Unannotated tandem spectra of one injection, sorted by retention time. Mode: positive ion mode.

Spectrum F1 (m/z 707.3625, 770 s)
strong [over 40%]: 707.359
weak [up to 10%]: 52.062 / 53.923 / 56.076 / 66.054 / 68.996 / 100.962 / 108.928 / 144.820 / 157.867 / 160.177 / 184.951 / 239.824 / 247.840 / 297.725 / 309.278 / 311.296 / 427.281 / 535.169 / 587.412 / 588.410

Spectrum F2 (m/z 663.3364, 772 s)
strong [over 40%]: 663.333
medium [10 to 40%]: 309.278
weak [up to 10%]: 64.958 / 78.037 / 99.915 / 109.101 / 111.147 / 143.952 / 147.120 / 162.168 / 225.954 / 283.263 / 307.261 / 310.282 / 311.294 / 351.248 / 378.260 / 379.282 / 419.496 / 540.761 / 543.382 / 574.124

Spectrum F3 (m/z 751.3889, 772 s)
strong [over 40%]: 751.385
weak [up to 10%]: 52.983 / 55.923 / 105.994 / 114.969 / 127.866 / 143.957 / 177.220 / 184.072 / 192.113 / 198.033 / 296.334 / 367.351 / 382.098 / 393.330 / 500.140 / 631.424 / 660.151 / 688.189 / 745.878

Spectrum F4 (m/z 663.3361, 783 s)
strong [over 40%]: 663.333
medium [10 to 40%]: 309.277
weak [up to 10%]: 57.957 / 80.879 / 87.000 / 91.953 / 165.186 / 189.022 / 251.776 / 265.941 / 271.104 / 299.240 / 307.262 / 310.281 / 311.293 / 312.298 / 356.141 / 420.321 / 495.261 / 543.381 / 590.842 / 625.615

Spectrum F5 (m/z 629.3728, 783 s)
strong [over 40%]: 629.370
weak [up to 10%]: 362.266

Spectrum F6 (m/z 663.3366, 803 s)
strong [over 40%]: 663.333
medium [10 to 40%]: 309.278
weak [up to 10%]: 68.961 / 73.958 / 95.881 / 100.004 / 157.920 / 170.057 / 307.261 / 310.282 / 311.293 / 312.295 / 375.657 / 408.659 / 449.088 / 495.257 / 513.161 / 522.454 / 543.387 / 578.415

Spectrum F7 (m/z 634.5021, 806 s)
strong [over 40%]: 348.250 / 634.498
medium [10 to 40%]: 362.266
weak [up to 10%]: 52.073 / 57.056 / 94.971 / 211.953 / 226.939 / 230.051 / 283.262 / 286.699 / 307.138 / 349.253 / 352.319 / 376.281 / 384.463 / 576.577 / 608.099

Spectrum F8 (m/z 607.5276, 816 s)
strong [over 40%]: 607.525
medium [10 to 40%]: 606.513
weak [up to 10%]: 606.429

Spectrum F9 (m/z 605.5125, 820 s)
strong [over 40%]: 605.505
weak [up to 10%]: 111.149 / 475.334

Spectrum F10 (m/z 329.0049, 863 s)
strong [over 40%]: 98.984
medium [10 to 40%]: 174.991
weak [up to 10%]: 77.920 / 100.934 / 100.988 / 116.994 / 140.011 / 171.938 / 176.988 / 177.873 / 212.952 / 229.073 / 252.997 / 253.084 / 301.073 / 309.351 / 311.200

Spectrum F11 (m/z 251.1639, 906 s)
strong [over 40%]: 251.161
medium [10 to 40%]: 159.116 / 177.127 / 191.106 / 191.142 / 195.101 / 205.121 / 205.158 / 219.137 / 233.152
weak [up to 10%]: 95.085 / 98.983 / 121.101 / 135.080 / 149.095 / 163.111 / 173.132 / 177.090 / 187.147 / 201.126 / 209.116 / 233.116

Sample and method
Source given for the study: environmental samples
Instrument: LTQ Orbitrap Elite
This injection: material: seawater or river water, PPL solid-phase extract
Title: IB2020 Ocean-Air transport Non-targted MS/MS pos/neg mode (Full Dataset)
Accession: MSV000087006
